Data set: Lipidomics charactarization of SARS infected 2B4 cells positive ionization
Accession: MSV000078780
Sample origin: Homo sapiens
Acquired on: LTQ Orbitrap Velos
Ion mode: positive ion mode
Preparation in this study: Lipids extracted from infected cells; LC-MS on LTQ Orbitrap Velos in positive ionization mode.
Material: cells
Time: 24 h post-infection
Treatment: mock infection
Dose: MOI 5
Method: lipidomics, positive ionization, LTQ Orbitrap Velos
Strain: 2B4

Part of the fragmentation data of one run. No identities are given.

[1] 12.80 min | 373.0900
  281.1360: 5
  303.1980: 38
  317.1216: 3
  326.1883: 2
  327.1753: 2
  337.2217: 6
  354.2123: 3
  355.2001: 11
  356.3047: 6
  357.0779: 100

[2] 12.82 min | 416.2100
  91.0495: 3
  119.0558: 100
  120.0589: 63
  126.9892: 8
  133.0363: 5
  277.1039: 5
  278.1037: 7
  280.1346: 4
  295.1081: 18
  296.1042: 25

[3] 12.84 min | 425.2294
  119.0416: 100
  133.0066: 12
  141.0045: 7
  161.0587: 11
  187.0540: 6
  215.0337: 17
  233.0486: 5
  275.1065: 19
  291.1138: 20
  408.3127: 15

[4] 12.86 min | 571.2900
  135.0473: 60
  136.0369: 30
  285.1422: 70
  286.1414: 95
  287.1318: 57
  325.1808: 51
  326.1838: 100
  327.1746: 99
  328.1773: 46
  329.1840: 34

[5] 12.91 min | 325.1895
  135.0511: 43
  173.0724: 5
  269.1357: 100
  281.2363: 2
  293.1706: 3
  307.1880: 16

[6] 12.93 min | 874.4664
  591.3002: 21
  689.5986: 100
  755.4109: 19
  773.9163: 18
  787.5569: 24
  818.5291: 18
  828.5937: 22
  839.4149: 89
  856.4822: 87
  857.4566: 95

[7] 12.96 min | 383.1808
  119.0356: 100
  133.0011: 11
  215.0418: 24
  233.0762: 24
  313.0992: 10
  327.1266: 12
  347.1747: 32
  364.2308: 10
  365.1850: 52
  383.1780: 10

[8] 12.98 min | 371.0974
  91.0566: 13
  149.0432: 2
  266.9965: 6
  268.9758: 8
  281.0479: 3
  285.0072: 100
  299.0591: 5
  315.1327: 20
  353.2080: 2
  355.0664: 39

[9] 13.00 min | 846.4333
  415.2699: 12
  531.2460: 27
  661.6104: 100
  745.5411: 10
  790.4733: 9
  791.4147: 9
  800.5039: 12
  811.4376: 42
  828.5097: 28
  829.4901: 62

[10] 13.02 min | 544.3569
  102.1270: 100
  130.1578: 3
  219.1722: 6
  233.1488: 23
  234.1525: 14
  249.1482: 3
  263.1599: 2
  305.2082: 4
  466.2947: 10
  496.3044: 8

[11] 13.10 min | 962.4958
  209.1397: 4
  493.2621: 82
  737.2477: 3
  777.4114: 100
  944.5283: 5
  945.5704: 32

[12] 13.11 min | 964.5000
  493.3394: 33
  494.3452: 46
  495.3080: 38
  778.4633: 38
  779.4409: 100
  802.4138: 5
  929.6008: 11
  946.4920: 18
  947.5621: 59
  964.4902: 36

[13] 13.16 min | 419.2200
  135.0250: 76
  285.0851: 38
  345.1742: 16
  349.2143: 25
  363.1609: 24
  373.1565: 14
  383.1783: 42
  384.2792: 17
  401.2400: 46
  402.3255: 100

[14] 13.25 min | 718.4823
  184.0152: 9
  658.4972: 11
  673.5070: 5
  674.4423: 9
  683.5393: 13
  688.4069: 7
  700.3391: 36
  701.4319: 100
  702.1279: 10
  709.9685: 7

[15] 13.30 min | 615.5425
  256.2613: 4
  286.2715: 5
  304.2824: 2
  312.2681: 1
  329.2815: 4
  330.2783: 18
  356.2939: 2
  433.3401: 2
  479.2359: 2
  615.5435: 100

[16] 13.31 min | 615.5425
  286.2321: 17
  304.2356: 12
  312.2310: 37
  433.3486: 22
  479.2404: 100
  480.2288: 15
  555.3832: 13
  585.1846: 15
  597.2695: 22
  598.3019: 53

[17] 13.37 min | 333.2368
  126.9940: 9
  233.1024: 72
  263.1209: 46
  277.1263: 15
  287.2409: 13
  297.1967: 9
  303.2065: 16
  305.1892: 13
  314.2779: 12
  315.1912: 100

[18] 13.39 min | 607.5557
  352.1962: 44
  353.1719: 57
  427.2593: 11
  547.3400: 12
  561.2926: 9
  572.3519: 16
  577.3331: 16
  579.4048: 9
  589.3343: 37
  590.3658: 100

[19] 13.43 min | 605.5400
  247.1742: 24
  265.1967: 100
  267.2061: 36
  304.2260: 80
  321.2185: 21
  352.2049: 22
  531.4930: 20
  575.3687: 19
  587.3660: 58
  588.3353: 36

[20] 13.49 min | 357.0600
  91.0567: 21
  93.0538: 4
  249.1439: 5
  268.9939: 6
  270.9733: 7
  285.0075: 25
  286.0074: 21
  287.0044: 100
  319.2209: 8
  357.0646: 45

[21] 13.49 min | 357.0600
  266.9916: 23
  267.9933: 21
  268.9830: 100
  287.0400: 21
  301.1186: 50
  319.2044: 25
  321.2896: 13
  338.2124: 11
  339.1985: 60
  341.0132: 24

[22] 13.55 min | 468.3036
  184.0190: 100
  450.2929: 94
  451.2201: 10

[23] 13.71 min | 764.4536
  156.9675: 20
  229.0652: 3
  271.0344: 43
  385.0479: 12
  499.2693: 5
  687.3756: 4
  704.4849: 13
  729.3758: 100
  746.3470: 3
  747.5066: 31

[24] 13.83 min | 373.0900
  91.0566: 13
  151.0716: 9
  221.1492: 83
  269.2639: 4
  270.9746: 6
  285.0073: 18
  286.0078: 12
  287.0043: 77
  303.2267: 100
  357.0642: 24

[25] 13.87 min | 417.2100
  119.0484: 100
  120.0352: 68
  121.0165: 18
  126.9793: 8
  270.2311: 7
  279.0844: 7
  295.0947: 6
  296.1007: 18
  297.0878: 23
  399.2291: 15

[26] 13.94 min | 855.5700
  291.2057: 3
  793.6626: 4
  794.6276: 29
  795.5874: 52
  837.6266: 100
  838.5621: 71
  839.2803: 3

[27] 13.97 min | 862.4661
  677.6409: 6
  775.6022: 4
  826.6057: 3
  827.4621: 100
  844.5090: 8
  845.4955: 9

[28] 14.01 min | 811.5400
  750.5500: 6
  751.5399: 56
  793.6071: 21
  794.5598: 100

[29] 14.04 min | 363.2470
  233.1358: 5
  263.1608: 5
  293.1786: 29
  303.2069: 100
  303.8202: 5
  307.1273: 3
  331.2230: 16
  345.2130: 9
  363.2435: 2

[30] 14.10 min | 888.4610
  419.2120: 8
  493.2809: 100
  569.3092: 7
  703.3824: 39
  704.0034: 2
  737.3131: 28
  777.4139: 65
  778.0438: 2
  870.5731: 5
  871.4832: 11

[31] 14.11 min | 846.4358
  531.3289: 3
  660.6963: 3
  661.6503: 100
  760.5033: 6
  793.3530: 2
  811.5842: 10
  828.5125: 9
  829.4894: 11

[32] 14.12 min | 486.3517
  121.0274: 7
  292.1873: 5
  304.2820: 4
  367.1970: 4
  385.2075: 100
  386.2107: 42
  450.3229: 9
  455.2848: 9
  456.2872: 5
  467.2847: 9

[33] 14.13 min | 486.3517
  385.1866: 48
  386.2195: 19
  399.2584: 100
  413.2591: 5
  449.3051: 9
  450.3154: 15
  455.3601: 6
  467.2641: 10
  468.3105: 19
  469.2620: 22

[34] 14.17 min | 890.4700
  493.2352: 38
  494.2751: 78
  495.2529: 50
  704.4773: 22
  705.4301: 56
  739.4500: 37
  778.4361: 27
  779.4163: 100
  855.6432: 19
  873.5364: 24

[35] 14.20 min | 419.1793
  120.0744: 15
  134.9818: 84
  317.1542: 22
  345.1689: 36
  349.2372: 78
  363.1211: 37
  375.2287: 18
  383.1729: 100
  401.2119: 98
  402.2782: 28

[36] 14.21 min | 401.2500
  199.0569: 9
  200.0527: 7
  201.0516: 7
  299.1669: 26
  300.1681: 57
  301.1674: 100
  345.1617: 3
  363.2946: 4
  383.2342: 4

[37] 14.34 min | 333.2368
  233.0937: 9
  249.1066: 3
  263.1280: 100
  277.0994: 6
  287.1497: 4
  297.0468: 3
  303.2064: 13
  305.1920: 4
  314.2539: 7
  315.1776: 37

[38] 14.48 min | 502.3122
  361.2651: 29
  415.2250: 7
  430.9623: 16
  446.2136: 6
  467.2710: 7
  472.0750: 18
  484.3102: 30
  485.3301: 100
  493.6987: 76
  494.3466: 11

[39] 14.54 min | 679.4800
  618.5177: 3
  619.4963: 15
  661.5500: 42
  662.4518: 100
  663.1065: 5

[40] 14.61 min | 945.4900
  476.2215: 25
  493.2230: 92
  494.2526: 100
  742.4561: 54
  759.4592: 15
  760.4114: 55
  777.5079: 15
  778.4203: 66
  910.3856: 46
  928.4889: 39

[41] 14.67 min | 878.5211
  229.0294: 9
  271.0172: 82
  385.0678: 26
  499.2663: 10
  687.4251: 7
  801.5084: 13
  842.5422: 14
  843.5625: 100
  860.5248: 17
  861.5933: 67

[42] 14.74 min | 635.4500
  574.4711: 3
  575.4352: 12
  617.5112: 69
  618.4082: 100
  619.1602: 4

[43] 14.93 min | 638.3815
  619.6326: 6
  620.4655: 100
  621.4581: 39

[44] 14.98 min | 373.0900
  91.0568: 14
  195.1003: 6
  270.9696: 9
  285.0075: 21
  286.0081: 17
  286.0433: 6
  287.0043: 100
  303.2259: 11
  357.0650: 49
  368.0376: 6

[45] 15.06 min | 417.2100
  119.0519: 100
  120.0351: 73
  121.0156: 19
  279.0870: 8
  296.1003: 19
  297.0766: 27
  347.2242: 8
  361.1578: 12
  399.2344: 27
  400.7297: 8

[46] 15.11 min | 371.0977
  91.0567: 14
  266.9970: 5
  268.9762: 7
  281.0492: 3
  285.0073: 100
  299.0588: 5
  299.1172: 4
  300.1200: 9
  332.2237: 8
  355.0667: 38

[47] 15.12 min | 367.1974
  233.1489: 3
  261.1438: 25
  269.1255: 7
  279.1537: 2
  297.1201: 84
  303.2267: 5
  315.1308: 6
  331.2213: 67
  339.2031: 6
  367.1974: 100

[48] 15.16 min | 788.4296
  393.1918: 4
  419.2041: 9
  603.5447: 11
  619.3212: 4
  659.3524: 3
  677.3641: 35
  753.3890: 100
  754.1177: 3

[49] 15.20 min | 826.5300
  235.0514: 27
  236.0632: 11
  291.1896: 21
  292.1846: 19
  335.2285: 10
  336.2088: 11
  627.5482: 24
  766.5361: 10
  808.5656: 100
  809.5549: 64

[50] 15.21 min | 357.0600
  91.0566: 22
  93.0536: 4
  268.9927: 6
  270.9728: 8
  285.0072: 30
  286.0074: 31
  287.0043: 100
  324.9834: 5
  341.0096: 3
  357.0644: 52

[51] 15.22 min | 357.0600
  153.0261: 2
  266.9592: 6
  267.9813: 8
  268.9845: 21
  286.9551: 3
  301.1256: 3
  339.2229: 9
  340.2274: 3
  341.0113: 100

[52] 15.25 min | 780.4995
  235.0726: 18
  247.1717: 5
  279.0933: 8
  291.2039: 21
  335.2254: 11
  637.3730: 6
  719.5656: 7
  720.5314: 47
  762.6612: 8
  763.5383: 100

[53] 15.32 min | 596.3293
  184.0340: 100
  579.3861: 4

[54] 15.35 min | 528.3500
  385.2730: 5
  386.2696: 11
  387.2718: 19
  485.3322: 100
  485.9811: 3
  510.2955: 3

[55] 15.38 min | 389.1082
  297.1305: 30
  315.1587: 19
  333.1226: 65
  343.2504: 21
  351.1599: 36
  352.2010: 23
  353.1775: 54
  361.2250: 19
  370.2487: 28
  371.2194: 100

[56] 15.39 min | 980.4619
  227.0184: 21
  493.2678: 100
  511.2292: 36
  609.3765: 5
  737.4757: 4
  777.5082: 98
  795.4767: 83
  936.8228: 3
  962.4224: 16
  963.4297: 22

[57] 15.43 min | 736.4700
  235.0786: 10
  279.0894: 5
  291.1953: 14
  335.2425: 7
  593.3176: 4
  675.5186: 4
  676.5032: 37
  718.6411: 4
  719.5015: 100
  720.2336: 4

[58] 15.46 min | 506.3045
  265.1390: 7
  324.9653: 4
  407.1853: 10
  408.2456: 4
  469.3011: 2
  487.3137: 3
  488.3526: 13
  489.3127: 100

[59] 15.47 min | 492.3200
  392.6599: 3
  419.2353: 4
  421.2870: 6
  422.2659: 5
  436.2390: 11
  456.2921: 4
  474.3833: 13
  475.2981: 100
  475.9592: 9
  483.8871: 26

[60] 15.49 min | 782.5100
  235.0491: 16
  291.1583: 16
  292.1712: 15
  335.1889: 8
  336.1992: 8
  691.3098: 9
  722.4940: 10
  747.3958: 8
  764.5106: 43
  765.5119: 100

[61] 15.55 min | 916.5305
  239.0165: 8
  247.1450: 11
  283.0364: 50
  291.1948: 53
  317.2226: 7
  327.0414: 21
  335.2772: 25
  773.4805: 16
  898.9039: 11
  899.5689: 100

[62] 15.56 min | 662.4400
  205.0383: 6
  291.1920: 19
  335.2103: 14
  491.2933: 18
  550.3689: 13
  551.3545: 38
  617.4388: 100
  618.4282: 8
  644.4174: 5
  645.4188: 16

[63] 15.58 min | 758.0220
  255.9895: 7
  285.1431: 6
  340.0020: 100
  376.2997: 9
  390.8853: 7
  429.1947: 7
  445.3056: 6
  603.5431: 7
  732.9597: 6
  739.1533: 7

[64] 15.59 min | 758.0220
  184.2018: 4
  339.9962: 100
  503.1016: 3
  573.5300: 4
  721.5305: 2
  722.4905: 4
  723.4750: 3
  739.5076: 9
  740.4117: 12
  741.2244: 15

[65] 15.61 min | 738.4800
  235.0667: 14
  236.0832: 9
  291.1857: 14
  292.1979: 14
  293.1919: 8
  335.1783: 7
  336.2335: 8
  595.3196: 7
  720.4859: 11
  721.4978: 100

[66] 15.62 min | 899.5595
  296.1543: 22
  484.3483: 27
  528.3919: 41
  572.4286: 43
  616.4419: 33
  660.4893: 42
  748.5478: 100
  751.4268: 22
  792.6657: 23
  808.5726: 54

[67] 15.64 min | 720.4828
  219.1197: 10
  247.1210: 6
  291.1866: 29
  335.2097: 18
  491.3089: 10
  573.3507: 6
  617.4373: 100
  685.4338: 6
  702.4091: 11
  703.4418: 54

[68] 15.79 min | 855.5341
  296.1373: 24
  440.2836: 24
  471.2969: 24
  484.3420: 36
  528.3984: 47
  572.4188: 36
  616.4505: 39
  704.5189: 100
  720.4946: 23
  764.5417: 57

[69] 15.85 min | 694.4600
  235.0698: 11
  236.0465: 7
  291.1836: 11
  292.1913: 14
  293.1960: 9
  335.2350: 5
  336.2342: 7
  337.2295: 6
  551.3406: 9
  677.4984: 100

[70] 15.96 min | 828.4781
  194.9972: 11
  238.9981: 11
  247.1428: 15
  283.0339: 57
  291.1987: 60
  317.2065: 10
  327.0699: 19
  335.2201: 34
  685.3645: 19
  811.4454: 100

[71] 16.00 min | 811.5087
  296.1662: 36
  340.2060: 26
  440.3272: 29
  471.3378: 24
  484.3607: 52
  528.4062: 43
  572.4394: 42
  660.5038: 100
  677.4202: 25
  720.5326: 57

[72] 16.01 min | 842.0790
  339.9709: 29
  468.0351: 100
  486.0114: 4
  825.0596: 43

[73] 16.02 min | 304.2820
  122.0222: 24
  212.1893: 4
  233.1978: 3
  242.1919: 9
  248.1589: 3
  256.2380: 37
  285.2110: 4
  286.2037: 22
  287.1379: 7
  304.2860: 100

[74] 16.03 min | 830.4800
  121.0633: 12
  133.0843: 13
  147.0790: 11
  151.0142: 57
  152.0168: 7
  153.0112: 100
  165.0887: 9
  197.0371: 6
  247.2032: 34
  291.2293: 34

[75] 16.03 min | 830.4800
  247.1245: 17
  283.0267: 23
  285.0470: 43
  291.1873: 65
  292.1738: 19
  329.1489: 16
  335.2260: 30
  687.3679: 19
  812.4485: 64
  813.4561: 100

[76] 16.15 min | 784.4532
  194.9594: 11
  239.0129: 14
  247.1494: 16
  283.0426: 65
  291.1671: 67
  327.0638: 20
  335.2079: 39
  371.0876: 9
  641.2995: 28
  767.4695: 100

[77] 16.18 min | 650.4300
  235.0680: 25
  236.0645: 13
  279.0827: 10
  291.2083: 25
  292.2008: 32
  335.2110: 13
  336.2476: 19
  506.2729: 26
  632.4270: 100
  633.4250: 56

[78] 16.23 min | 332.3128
  118.0648: 4
  122.0433: 96
  261.1362: 3
  270.2217: 6
  276.1860: 2
  284.2767: 18
  314.2979: 18
  332.3166: 100

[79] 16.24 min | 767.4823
  296.1682: 48
  340.2016: 29
  440.3319: 46
  471.3003: 38
  484.3527: 44
  528.3766: 52
  616.4521: 100
  633.3995: 26
  676.4819: 52
  750.4924: 30

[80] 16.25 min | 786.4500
  247.1686: 12
  283.0546: 10
  285.0407: 46
  291.1942: 58
  317.2085: 9
  329.0941: 16
  335.2247: 29
  643.3391: 24
  769.3223: 100
  770.2935: 9

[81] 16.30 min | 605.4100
  235.0392: 14
  279.0781: 6
  291.1801: 14
  292.1797: 8
  335.1940: 10
  336.2157: 6
  461.2313: 18
  462.2260: 12
  587.4186: 39
  588.4101: 100

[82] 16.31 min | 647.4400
  235.0251: 15
  247.1916: 4
  279.1613: 6
  291.1984: 22
  335.1955: 13
  505.2482: 15
  587.3764: 54
  629.6958: 7
  630.4322: 100
  631.4100: 43

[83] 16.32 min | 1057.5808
  387.2947: 51
  388.3777: 3
  389.2573: 13
  510.3386: 3
  528.3166: 100
  529.3488: 9
  530.3036: 37
  710.9943: 4
  1039.6492: 3
  1057.5681: 3

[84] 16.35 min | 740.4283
  150.9471: 12
  194.9915: 12
  239.0160: 12
  247.1573: 17
  283.0369: 57
  291.1949: 71
  327.0673: 20
  335.2173: 40
  597.2814: 42
  723.4292: 100

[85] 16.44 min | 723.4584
  296.1491: 59
  340.1992: 44
  427.3011: 28
  440.3242: 46
  471.2835: 41
  484.3506: 59
  515.3654: 36
  572.4157: 100
  632.4437: 53
  706.4807: 96

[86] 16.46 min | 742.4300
  152.9640: 14
  247.1861: 12
  285.0446: 42
  291.1956: 60
  292.1755: 9
  329.0895: 15
  335.2401: 30
  599.3051: 31
  724.3810: 13
  725.4426: 100

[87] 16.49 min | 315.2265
  117.0494: 79
  121.0350: 15
  133.0401: 56
  165.0581: 63
  177.0967: 19
  187.1029: 20
  209.0780: 100
  227.1174: 17
  245.1411: 44
  297.1905: 53

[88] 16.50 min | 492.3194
  421.3056: 17
  422.3615: 11
  432.3343: 4
  435.1901: 8
  436.2122: 38
  456.2664: 3
  474.3148: 17
  475.2824: 100
  475.9079: 5
  483.8838: 47

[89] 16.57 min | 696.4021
  150.9392: 30
  194.9693: 11
  238.9955: 13
  247.1303: 13
  283.0319: 56
  291.1757: 67
  327.0502: 19
  335.2023: 35
  553.2175: 70
  679.3903: 100

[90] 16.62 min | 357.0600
  266.9640: 22
  268.0261: 17
  268.9633: 100
  299.1126: 24
  300.1347: 99
  301.1390: 84
  321.2680: 17
  329.2301: 11
  339.1995: 52
  341.0794: 15

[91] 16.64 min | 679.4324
  296.1923: 25
  340.2102: 15
  427.3470: 13
  440.3535: 25
  471.3272: 18
  515.3645: 16
  528.4366: 43
  531.3047: 22
  588.4810: 18
  662.5046: 100

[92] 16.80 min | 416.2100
  119.0215: 100
  120.0226: 60
  126.9869: 9
  132.9957: 7
  277.0633: 5
  278.0444: 8
  295.0708: 16
  296.0724: 29
  398.2806: 17
  399.2753: 28

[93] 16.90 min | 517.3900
  373.1826: 11
  374.1753: 8
  461.2817: 2
  499.3752: 24
  500.3603: 100
  500.9867: 4

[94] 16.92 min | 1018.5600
  493.2582: 33
  549.3491: 77
  777.4896: 100
  833.5162: 63
  895.7845: 19
  933.8304: 25
  965.6050: 22
  983.6736: 17
  1000.7234: 69
  1001.6641: 80

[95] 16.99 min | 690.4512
  447.3532: 17
  505.5038: 14
  587.5320: 68
  599.4252: 14
  617.4428: 59
  644.4088: 18
  654.3792: 21
  655.5397: 45
  672.2958: 100
  673.3456: 90

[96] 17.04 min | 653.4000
  121.0640: 14
  151.0146: 100
  165.0898: 17
  184.0722: 9
  233.1521: 57
  247.2039: 21
  259.1676: 14
  291.2299: 28
  292.2332: 8
  653.4005: 22

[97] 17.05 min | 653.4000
  150.9520: 50
  233.1032: 27
  283.0481: 58
  291.1952: 56
  335.2103: 39
  509.2058: 100
  510.2184: 36
  597.3335: 65
  635.3795: 89
  636.3459: 44

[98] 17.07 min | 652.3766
  121.0639: 13
  147.0795: 6
  151.0144: 100
  151.0517: 4
  165.0897: 14
  184.0728: 6
  195.0415: 5
  209.1155: 6
  247.2035: 21
  291.2294: 28

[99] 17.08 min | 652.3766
  150.9451: 40
  209.0649: 13
  239.0065: 10
  247.1758: 11
  283.0596: 50
  291.2069: 53
  327.0712: 21
  335.2384: 38
  509.2338: 100
  635.3649: 87

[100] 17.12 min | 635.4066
  296.1820: 46
  340.2256: 41
  427.2658: 31
  441.3462: 33
  471.3345: 65
  484.3632: 90
  544.4055: 30
  559.3744: 28
  617.4313: 90
  618.4217: 100
